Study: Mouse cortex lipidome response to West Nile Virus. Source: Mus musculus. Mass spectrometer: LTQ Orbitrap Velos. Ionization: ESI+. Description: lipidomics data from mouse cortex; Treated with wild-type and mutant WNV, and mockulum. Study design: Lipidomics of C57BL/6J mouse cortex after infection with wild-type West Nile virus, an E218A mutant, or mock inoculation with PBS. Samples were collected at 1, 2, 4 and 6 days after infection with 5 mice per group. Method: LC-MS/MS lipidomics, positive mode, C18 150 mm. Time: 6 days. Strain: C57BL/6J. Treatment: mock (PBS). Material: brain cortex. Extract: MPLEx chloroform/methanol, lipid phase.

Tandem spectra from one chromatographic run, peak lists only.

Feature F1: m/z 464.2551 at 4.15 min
221.1459 (1), 263.1335 (1), 275.1590 (1), 292.1774 (2), 293.1349 (1), 401.2698 (1), 419.2821 (1), 428.2054 (5), 429.2641 (1), 432.2014 (1), 445.2855 (5), 446.2519 (28), 447.2338 (4), 464.2584 (100)

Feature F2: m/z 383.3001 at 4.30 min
180.0883 (1), 214.1531 (1), 247.1599 (2), 248.0892 (6), 297.2859 (2), 323.1474 (2), 325.2367 (100), 339.2296 (1), 348.2139 (1), 349.1632 (6), 351.2515 (6), 365.2482 (18), 366.2234 (11), 383.3023 (16)

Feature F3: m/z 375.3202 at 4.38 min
172.1610 (100), 212.2122 (28), 216.0280 (14), 233.0851 (10), 234.2514 (11), 256.2276 (19), 257.1192 (25), 294.1909 (75), 307.2764 (18), 312.3274 (49), 319.0450 (21), 331.1994 (11), 357.2751 (77), 358.1948 (36)

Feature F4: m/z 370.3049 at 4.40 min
199.1647 (3), 252.1354 (3), 282.2305 (4), 289.1538 (5), 307.2254 (5), 310.2450 (4), 312.2670 (26), 325.2646 (100), 328.0977 (9), 334.3686 (3), 335.3337 (3), 338.3069 (13), 352.2523 (40), 353.2556 (20)

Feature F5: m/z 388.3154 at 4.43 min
122.0927 (7), 138.1754 (6), 311.2091 (4), 312.3145 (7), 325.2176 (14), 328.2770 (9), 330.2141 (94), 343.2034 (7), 350.1855 (13), 352.2180 (25), 356.2545 (11), 370.1439 (100), 371.2032 (57), 371.8795 (6)

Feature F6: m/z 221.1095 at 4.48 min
90.1118 (2), 135.0193 (5), 143.0673 (9), 147.1937 (6), 157.1407 (20), 163.1624 (13), 165.0494 (28), 186.2244 (8), 193.2181 (13), 203.1736 (100), 204.1962 (61)

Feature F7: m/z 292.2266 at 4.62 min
137.0956 (4), 145.1009 (4), 151.1114 (6), 163.1113 (12), 165.1270 (8), 170.1172 (8), 177.1270 (8), 191.1426 (4), 229.1945 (4), 247.2050 (6), 257.1893 (12), 274.2157 (5), 275.1997 (64), 292.2237 (100)

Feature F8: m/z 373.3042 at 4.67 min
157.0080 (9), 169.0118 (14), 171.1181 (11), 187.0063 (36), 233.0979 (83), 279.2709 (11), 287.7115 (9), 290.1956 (18), 291.2383 (10), 306.2881 (11), 328.2205 (15), 355.3954 (69), 356.2760 (100), 357.2393 (33)

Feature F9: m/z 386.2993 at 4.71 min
137.9806 (6), 169.1328 (7), 195.1067 (6), 195.9831 (5), 310.1786 (10), 312.3386 (9), 313.0456 (5), 340.0369 (5), 350.2140 (100), 354.2449 (22), 358.7879 (5), 368.2160 (69), 369.2596 (54), 384.2143 (6)

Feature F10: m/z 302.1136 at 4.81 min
159.0804 (82), 171.0847 (68), 178.8042 (45), 231.0644 (100), 233.9473 (45), 300.1755 (51)

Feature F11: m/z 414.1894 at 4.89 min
210.1297 (7), 261.1894 (15), 324.3259 (11), 351.1259 (10), 355.4214 (40), 356.2329 (76), 369.2434 (16), 379.2986 (9), 381.3165 (7), 382.2784 (10), 395.3307 (10), 396.2116 (66), 397.2982 (100), 405.7267 (10)

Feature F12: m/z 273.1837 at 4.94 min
143.0598 (7), 149.1850 (6), 161.1056 (21), 173.1485 (10), 175.1626 (21), 186.1182 (11), 189.0747 (13), 213.0907 (10), 227.2086 (18), 231.1203 (12), 237.1743 (11), 238.2462 (8), 255.1679 (100), 256.0971 (47)

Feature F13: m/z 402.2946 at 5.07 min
91.9903 (29), 115.9386 (24), 166.9388 (25), 247.0690 (36), 257.1894 (28), 344.9808 (26), 366.2230 (82), 366.3244 (33), 370.2469 (37), 383.3295 (53), 384.1815 (100), 385.1664 (69), 385.2477 (59)

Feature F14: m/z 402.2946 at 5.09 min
185.2265 (10), 265.3264 (9), 274.2209 (25), 292.2963 (9), 299.1653 (9), 319.1934 (14), 321.0646 (8), 339.3031 (100), 344.3169 (26), 357.1447 (94), 365.9215 (15), 367.1151 (12), 384.1611 (71), 385.3182 (46)

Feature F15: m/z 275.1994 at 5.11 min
149.0508 (10), 163.1387 (7), 173.1826 (9), 177.1068 (11), 179.2100 (9), 187.1933 (8), 191.1003 (12), 219.2503 (8), 229.2261 (17), 239.1700 (32), 247.2444 (35), 257.2368 (100), 258.1303 (10), 275.2032 (23)

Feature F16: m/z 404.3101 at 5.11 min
185.1276 (10), 206.0729 (15), 233.0833 (34), 241.1928 (8), 247.0985 (26), 259.2050 (15), 276.2318 (11), 277.2153 (9), 321.1336 (13), 368.2408 (9), 369.1714 (8), 386.1981 (100), 386.2808 (14), 387.1844 (8)

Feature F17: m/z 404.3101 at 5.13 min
183.1874 (5), 185.0898 (52), 228.1739 (5), 233.1256 (7), 247.1336 (27), 276.2135 (71), 294.1893 (17), 323.3464 (10), 341.1801 (45), 346.1663 (4), 359.2844 (24), 360.3191 (4), 386.1954 (100), 387.3189 (12)

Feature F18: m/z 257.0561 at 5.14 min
110.9530 (1), 131.0399 (9), 155.0152 (1), 158.1194 (1), 159.0037 (100), 172.1903 (2), 183.0543 (2), 184.8979 (2), 197.0385 (2), 225.0441 (7), 226.1073 (4), 238.0875 (11), 239.0442 (17), 240.2102 (21)

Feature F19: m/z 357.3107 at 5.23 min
170.0942 (12), 193.0586 (5), 194.1483 (5), 212.0592 (6), 269.0569 (17), 294.2746 (6), 298.2654 (5), 310.2085 (5), 312.1378 (12), 321.1691 (9), 322.2470 (14), 323.1342 (8), 339.2523 (73), 340.2784 (100)

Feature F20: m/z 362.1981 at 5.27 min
157.1472 (8), 159.0737 (7), 169.9970 (3), 172.1456 (1), 206.0675 (6), 209.1826 (7), 217.1310 (1), 223.1696 (4), 226.1662 (2), 279.0925 (95), 317.3191 (2), 328.2242 (3), 344.3701 (8), 345.1463 (100)

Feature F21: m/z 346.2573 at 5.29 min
121.0841 (18), 163.0666 (16), 172.1095 (34), 177.0327 (16), 193.0733 (51), 202.0984 (17), 210.1350 (25), 214.1609 (35), 217.0665 (14), 272.1808 (44), 293.1169 (26), 304.0702 (76), 328.2654 (100), 329.0791 (18)

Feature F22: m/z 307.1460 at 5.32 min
157.0902 (19), 158.1281 (5), 170.1778 (3), 171.1421 (3), 209.1882 (4), 221.1834 (8), 237.1425 (6), 247.0744 (9), 271.1907 (3), 272.1625 (10), 279.3342 (4), 288.2084 (7), 289.1744 (100), 290.1859 (90)

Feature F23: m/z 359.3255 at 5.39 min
171.1304 (18), 198.0859 (17), 207.0963 (14), 225.2451 (24), 237.1290 (11), 269.0015 (14), 271.0215 (12), 282.3093 (18), 305.1617 (14), 312.2430 (21), 327.3203 (18), 341.2169 (100), 342.2121 (46), 343.3344 (37)

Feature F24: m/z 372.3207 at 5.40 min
129.0751 (6), 147.0670 (6), 170.1143 (8), 260.2312 (10), 296.3253 (7), 307.2708 (20), 308.2493 (11), 309.3164 (27), 327.2076 (48), 337.1807 (6), 340.2233 (13), 354.2208 (51), 355.1583 (24), 356.1222 (100)

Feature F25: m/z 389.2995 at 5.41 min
119.0846 (30), 153.0904 (43), 155.1063 (65), 156.1021 (39), 170.1180 (49), 172.1326 (100), 194.1100 (27), 233.0835 (68), 234.0878 (27), 291.1947 (61), 308.2248 (38), 371.1927 (29), 372.1772 (64), 373.1682 (47)

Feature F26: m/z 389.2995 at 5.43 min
168.0118 (8), 169.9627 (15), 171.9909 (10), 226.1350 (11), 233.0696 (21), 268.1371 (8), 273.0654 (11), 308.1895 (26), 315.2155 (10), 326.1398 (15), 344.2664 (100), 353.3466 (7), 371.2716 (59), 372.1922 (42)

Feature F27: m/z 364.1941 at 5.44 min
140.1197 (3), 157.1155 (6), 159.0755 (6), 170.0512 (4), 207.0454 (3), 208.0504 (14), 223.1859 (4), 278.1451 (3), 280.0897 (14), 281.0676 (100), 345.2206 (3), 346.1591 (24), 347.1371 (91), 347.7564 (4)

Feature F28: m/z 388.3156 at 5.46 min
95.9784 (8), 204.0574 (12), 218.0763 (10), 225.8889 (9), 233.0833 (100), 278.2315 (8), 288.2203 (8), 318.3530 (8), 320.1493 (11), 350.2312 (25), 352.2441 (18), 370.1924 (13), 371.1485 (29), 371.1892 (40)

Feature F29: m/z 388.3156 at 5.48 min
187.1021 (12), 216.0458 (28), 232.8765 (100), 242.1241 (12), 256.2575 (18), 260.1024 (14), 269.9856 (24), 291.1001 (34), 343.0962 (30), 345.1781 (14), 350.1842 (18), 352.2854 (49), 370.1684 (72), 371.1447 (80)

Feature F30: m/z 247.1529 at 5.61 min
113.0258 (20), 117.0836 (22), 121.0350 (13), 131.0986 (48), 133.0185 (16), 135.0551 (13), 159.1781 (12), 163.1600 (18), 173.0200 (11), 189.0645 (27), 194.0966 (17), 201.0098 (15), 205.2639 (21), 229.1392 (100)

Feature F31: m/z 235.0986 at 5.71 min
135.1114 (11), 139.9877 (9), 152.0296 (26), 170.1261 (4), 179.1745 (14), 181.0628 (4), 193.0630 (10), 203.0494 (10), 206.1354 (19), 207.1987 (32), 217.1277 (100), 218.0908 (40)

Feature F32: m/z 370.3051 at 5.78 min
160.0624 (14), 181.1329 (17), 194.1147 (56), 209.0520 (28), 222.1519 (14), 268.1499 (19), 282.1664 (28), 290.2086 (16), 318.2066 (40), 328.0806 (60), 334.2346 (33), 335.2411 (24), 353.2432 (100), 370.3105 (23)

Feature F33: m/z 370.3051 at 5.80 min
195.1679 (13), 216.2636 (7), 221.1122 (11), 278.2664 (6), 282.0532 (13), 285.0424 (10), 312.2329 (8), 317.2944 (14), 318.2473 (11), 334.4005 (11), 335.1083 (13), 338.2904 (6), 352.2075 (49), 353.3176 (100)

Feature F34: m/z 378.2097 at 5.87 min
154.1558 (2), 170.0516 (3), 171.0697 (7), 173.1102 (7), 206.0125 (2), 208.0269 (8), 221.1804 (2), 237.2300 (3), 251.0282 (3), 293.1546 (4), 294.0966 (15), 295.1000 (91), 360.1774 (27), 361.1785 (100)

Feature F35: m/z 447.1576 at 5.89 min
141.0937 (5), 263.0967 (4), 276.2598 (5), 289.1400 (15), 333.2779 (4), 349.2508 (8), 389.2092 (4), 402.2668 (4), 411.3239 (6), 412.2617 (21), 428.1422 (13), 429.1982 (100), 430.2709 (96), 431.1404 (16)

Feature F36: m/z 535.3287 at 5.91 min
125.0148 (24), 179.0625 (23), 194.1143 (22), 207.0565 (100), 209.0541 (22), 210.1096 (43), 222.1084 (17), 224.0826 (81), 224.1250 (46), 226.0792 (17), 240.1194 (16), 334.2345 (92), 336.2499 (43), 348.2129 (31)

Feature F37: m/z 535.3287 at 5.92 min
206.9529 (10), 224.0042 (100), 225.9842 (18), 276.2042 (4), 292.1490 (14), 294.1858 (72), 310.2101 (16), 312.2171 (62), 334.2693 (11), 348.2127 (4), 500.4001 (4), 503.3840 (6), 517.3594 (29), 518.3131 (21)

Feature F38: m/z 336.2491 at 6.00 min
141.0556 (24), 183.1811 (29), 223.1017 (37), 231.1611 (31), 234.1313 (55), 249.1679 (34), 254.1841 (40), 255.1037 (51), 290.1790 (42), 302.2502 (23), 305.2098 (65), 318.3814 (100), 320.3383 (88), 325.0137 (21)

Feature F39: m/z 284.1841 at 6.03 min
125.1378 (51), 189.1766 (100), 227.9301 (30)

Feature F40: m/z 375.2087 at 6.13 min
140.0251 (2), 154.1224 (2), 170.0958 (8), 171.1485 (8), 206.0725 (21), 222.1125 (1), 237.1956 (5), 293.1405 (100), 342.1606 (6), 359.1871 (58)

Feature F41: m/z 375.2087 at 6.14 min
154.1042 (2), 156.1076 (1), 170.0949 (3), 171.1505 (7), 173.1708 (6), 204.0263 (1), 206.0232 (9), 221.0825 (2), 237.1977 (4), 293.0746 (69), 342.1630 (2), 357.1568 (3), 358.1848 (4), 359.1941 (100)

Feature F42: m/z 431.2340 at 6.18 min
208.8868 (3), 210.8561 (1), 221.0938 (7), 318.9837 (11), 320.8699 (24), 342.9930 (1), 396.3388 (1), 413.3195 (3), 414.2347 (2), 431.2337 (100)

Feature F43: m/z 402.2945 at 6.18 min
123.0545 (30), 172.1320 (62), 185.1265 (22), 208.0700 (21), 233.0828 (75), 243.8736 (16), 275.2014 (27), 292.2228 (27), 366.2267 (24), 384.1845 (32), 385.1534 (35), 385.1900 (100)

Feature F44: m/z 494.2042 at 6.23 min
171.1486 (3), 224.9898 (4), 307.2385 (3), 334.2333 (4), 337.0227 (11), 393.0849 (100), 414.2962 (4), 427.3293 (6), 444.3590 (3), 445.3402 (5), 449.1469 (12), 459.3214 (4), 462.3663 (4), 476.3424 (4)

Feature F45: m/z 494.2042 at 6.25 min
216.0867 (4), 306.3481 (5), 323.1806 (6), 334.2461 (4), 431.4306 (4), 448.4950 (9), 449.1618 (100), 458.3619 (13), 459.3219 (9), 461.3548 (5), 462.3161 (26), 475.3759 (23), 476.2830 (60), 477.3003 (23)

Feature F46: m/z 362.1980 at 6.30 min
140.0684 (3), 157.0806 (7), 159.1751 (8), 170.0525 (4), 171.0888 (1), 206.0598 (8), 208.0392 (5), 223.1725 (3), 279.1782 (91), 280.0345 (2), 308.1801 (1), 329.4100 (1), 344.2721 (8), 345.1210 (100)

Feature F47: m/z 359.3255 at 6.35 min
185.0427 (44), 210.0378 (48), 211.1204 (15), 278.1780 (32), 293.1897 (38), 294.2487 (46), 295.1370 (10), 296.2394 (100), 311.2080 (36), 312.2194 (9), 324.2224 (13), 331.0443 (28), 341.2265 (61), 342.1642 (82)

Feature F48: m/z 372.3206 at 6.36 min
240.1844 (6), 250.2644 (8), 309.2481 (19), 311.1312 (10), 325.3447 (13), 327.3246 (35), 329.8390 (10), 334.2027 (20), 337.3010 (5), 340.2769 (15), 344.0810 (7), 354.3245 (47), 355.1687 (72), 356.0930 (100)

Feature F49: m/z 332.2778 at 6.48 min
172.1303 (7), 184.1497 (5), 185.1747 (16), 186.0891 (14), 221.1652 (11), 251.2993 (9), 259.2824 (12), 288.1653 (7), 294.3034 (7), 296.2128 (88), 301.0813 (12), 313.7133 (9), 314.3171 (100)

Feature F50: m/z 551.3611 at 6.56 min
237.9983 (52), 239.0971 (13), 239.9894 (82), 292.3072 (14), 318.1841 (14), 335.2754 (14), 336.2733 (13), 349.1736 (20), 380.3200 (19), 493.3823 (35), 515.5206 (16), 519.4940 (33), 533.3790 (100), 534.2125 (38)

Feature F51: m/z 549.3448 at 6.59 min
194.1151 (6), 222.1112 (3), 223.1034 (3), 238.1045 (14), 254.1364 (4), 316.2253 (6), 318.2389 (5), 332.2154 (3), 334.2339 (24), 405.2328 (4), 502.3681 (4), 503.3410 (8), 517.3455 (5), 549.3481 (100)

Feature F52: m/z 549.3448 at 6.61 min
238.0448 (100), 240.0167 (26), 334.2700 (21), 348.2319 (5), 378.2737 (7), 489.4065 (4), 491.2911 (8), 503.3344 (5), 516.3359 (8), 517.3527 (16), 530.3326 (7), 531.3400 (28), 532.3155 (9), 540.7673 (4)

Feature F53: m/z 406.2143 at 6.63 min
236.0686 (3), 253.1392 (10), 259.0931 (12), 261.1907 (5), 263.1793 (6), 323.2621 (5), 345.2517 (8), 352.2511 (7), 372.9840 (5), 374.3451 (4), 375.1943 (5), 387.2784 (9), 388.2956 (100), 389.2941 (22)

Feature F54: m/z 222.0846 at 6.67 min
127.1125 (57), 154.0304 (17), 191.0550 (55), 204.1995 (29), 205.0623 (100)

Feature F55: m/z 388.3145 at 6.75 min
150.1260 (17), 168.1372 (15), 206.0717 (26), 221.1086 (36), 227.1750 (41), 239.1749 (21), 305.1401 (100), 323.2677 (47), 334.2044 (99), 352.2418 (19), 370.2686 (93), 371.1635 (47), 371.2000 (23), 371.2724 (26)

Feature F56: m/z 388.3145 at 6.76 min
177.1949 (11), 221.1335 (10), 233.1191 (9), 235.0423 (9), 257.1178 (8), 258.1610 (12), 267.2909 (9), 305.0536 (12), 334.2756 (19), 350.1263 (9), 352.2235 (56), 356.3667 (9), 370.2385 (87), 371.1763 (100)

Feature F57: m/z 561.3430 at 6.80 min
245.2029 (2), 318.2491 (1), 329.2262 (2), 345.1952 (2), 359.2546 (3), 373.3341 (1), 503.4563 (2), 514.3602 (3), 515.4301 (2), 529.3544 (2), 542.7157 (1), 543.4836 (4), 544.3528 (8), 561.3417 (100)

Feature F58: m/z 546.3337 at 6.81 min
170.1171 (1), 221.1101 (29), 222.1133 (10), 223.1050 (4), 258.1845 (1), 259.1878 (1), 411.2698 (1), 427.2938 (1), 428.2977 (3), 429.3012 (1), 528.3242 (1), 546.3279 (100)

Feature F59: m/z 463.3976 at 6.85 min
292.3455 (5), 293.2915 (11), 294.3316 (6), 337.2949 (4), 352.3885 (8), 400.3354 (3), 405.4050 (5), 418.3216 (4), 428.3478 (28), 429.4305 (4), 431.2549 (10), 445.3804 (78), 446.3648 (100), 447.4084 (23)

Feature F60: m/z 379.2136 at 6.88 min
154.0529 (3), 170.0858 (3), 171.1183 (9), 172.1190 (4), 173.1471 (8), 174.1193 (5), 208.0919 (11), 209.0531 (7), 237.1103 (3), 295.1212 (76), 296.1222 (72), 361.2205 (88), 362.1904 (100), 379.2164 (49)
